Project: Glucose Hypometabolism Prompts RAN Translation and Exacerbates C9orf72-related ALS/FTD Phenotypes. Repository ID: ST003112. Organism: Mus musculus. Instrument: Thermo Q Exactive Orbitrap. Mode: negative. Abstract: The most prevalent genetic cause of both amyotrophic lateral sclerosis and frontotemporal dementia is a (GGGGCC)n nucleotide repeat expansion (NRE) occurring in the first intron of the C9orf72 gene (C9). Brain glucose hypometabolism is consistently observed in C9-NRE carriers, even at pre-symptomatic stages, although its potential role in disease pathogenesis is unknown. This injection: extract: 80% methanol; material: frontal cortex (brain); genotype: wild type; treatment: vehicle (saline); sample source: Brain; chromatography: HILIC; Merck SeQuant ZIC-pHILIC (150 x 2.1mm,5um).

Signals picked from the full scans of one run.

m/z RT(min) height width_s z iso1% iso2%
88.004 0.16 4.7e5 23 - - -
89.024 0.38 1.1e6 18 - - -
89.024 0.61 1.1e6 11 - - -
88.004 0.61 4.5e5 27 - - -
89.024 1.05 1.0e6 15 - - -
88.004 1.11 4.6e5 19 - - -
88.004 1.34 4.4e5 8 - - -
89.024 1.46 1.0e6 16 - - -
88.004 1.48 4.6e5 10 - - -
89.024 1.59 8.5e5 11 - - -
155.002 1.64 7.3e5 92 - - -
88.004 2.06 4.6e5 32 - - -
89.024 2.08 9.3e5 23 - - -
168.989 2.15 1.8e6 8 1 3 -
212.979 2.15 1.4e6 8 1 4 -
89.024 2.32 8.5e5 7 - - -
89.024 2.44 9.4e5 11 - - -
88.004 2.44 4.4e5 21 - - -
89.024 2.64 8.8e5 7 - - -
88.004 2.71 4.3e5 11 - - -
89.024 2.82 9.2e5 5 - - -
88.004 2.82 4.5e5 5 - - -
143.108 2.82 3.6e5 19 1 8 -
88.004 3.11 4.3e5 8 - - -
113.989 3.11 3.5e5 4 - - -
112.981 3.22 6.6e5 18 - - -
112.990 3.26 9.4e5 21 - - -
113.017 3.28 5.4e5 5 - - -
112.986 3.32 1.3e8 14 1 2 -
128.035 3.32 4.1e6 6 - - -
226.978 3.32 3.6e6 14 1 5 1
194.989 3.32 4.1e5 16 - - -
248.960 3.32 3.4e5 10 - - -
112.982 3.37 1.0e6 18 - - -
112.989 3.37 7.5e5 22 - - -
117.019 3.41 5.1e5 10 - - -
88.004 3.41 4.7e5 18 - - -
119.035 3.43 5.1e6 23 - - -
89.024 3.43 1.0e6 21 - - -
174.986 3.43 8.2e5 27 - - -
121.041 3.47 3.6e5 18 1 8 5
117.019 3.51 4.4e5 6 - - -
128.035 3.53 4.2e6 101 - - -
130.087 3.53 4.8e5 114 - - -
137.024 3.73 5.9e5 17 1 7 -
89.024 3.80 9.2e5 37 - - -
88.004 3.80 4.6e5 32 - - -
88.004 4.07 4.2e5 10 - - -
131.071 4.16 5.6e5 22 1 7 3
88.004 4.39 4.5e5 41 - - -
89.024 4.50 8.5e5 8 - - -
111.020 4.70 5.3e6 13 1 5 -
162.077 4.70 5.6e5 15 1 7 -
89.024 4.75 8.9e5 13 - - -
129.019 4.75 4.2e5 86 - - -
233.103 4.84 1.6e6 15 1 11 1
89.024 4.91 8.7e5 12 - - -
155.002 4.93 8.2e5 115 - - -
88.004 5.04 4.6e5 18 - - -
129.019 5.08 4.3e5 8 - - -
111.020 5.10 3.5e5 15 - - -
89.024 5.14 9.5e5 12 - - -
88.004 5.14 4.6e5 13 - - -
130.087 5.16 4.7e5 13 - - -
117.056 5.18 4.1e5 5 - - -
190.054 5.20 2.1e6 14 1 9 5
457.151 5.20 4.5e5 11 1 19 -
326.111 5.22 7.7e7 17 1 13 2
134.047 5.22 2.7e7 19 1 6 -
266.089 5.22 1.4e7 15 1 11 1
302.066 5.22 7.5e6 19 1 11 32
541.172 5.22 5.5e6 22 1 22 -
141.017 5.22 4.4e6 373 - - -
329.085 5.22 2.8e6 22 - - -
533.186 5.22 2.6e6 14 1 23 4
348.092 5.22 6.8e5 22 - - -
129.019 5.22 4.8e5 9 - - -
637.160 5.22 4.0e5 20 1 33 -
312.095 5.22 3.4e5 17 1 15 -
408.114 5.22 3.2e5 25 - - -
135.044 5.24 5.4e5 17 1 7 -
326.090 5.25 4.5e5 17 - - -
326.095 5.25 3.7e5 17 - - -
540.176 5.27 1.3e6 22 - - -
112.052 5.27 9.6e5 12 - - -
155.002 5.27 9.2e5 19 - - -
330.089 5.27 3.4e5 22 - - -
808.269 5.27 3.2e5 17 1 36 -
89.024 5.31 9.9e5 5 - - -
135.971 5.31 3.6e5 255 - - -
326.126 5.31 3.4e5 14 - - -
117.056 5.33 1.8e6 13 1 5 -
130.087 5.33 4.4e5 5 - - -
156.991 5.35 3.1e5 270 - - -
124.991 5.43 3.6e5 12 - - -
89.024 5.46 9.8e5 16 - - -
129.019 5.50 5.0e5 38 - - -
112.052 5.69 4.2e6 14 1 5 -
243.062 5.95 1.4e7 14 1 10 1
279.039 5.95 4.3e6 12 1 10 32
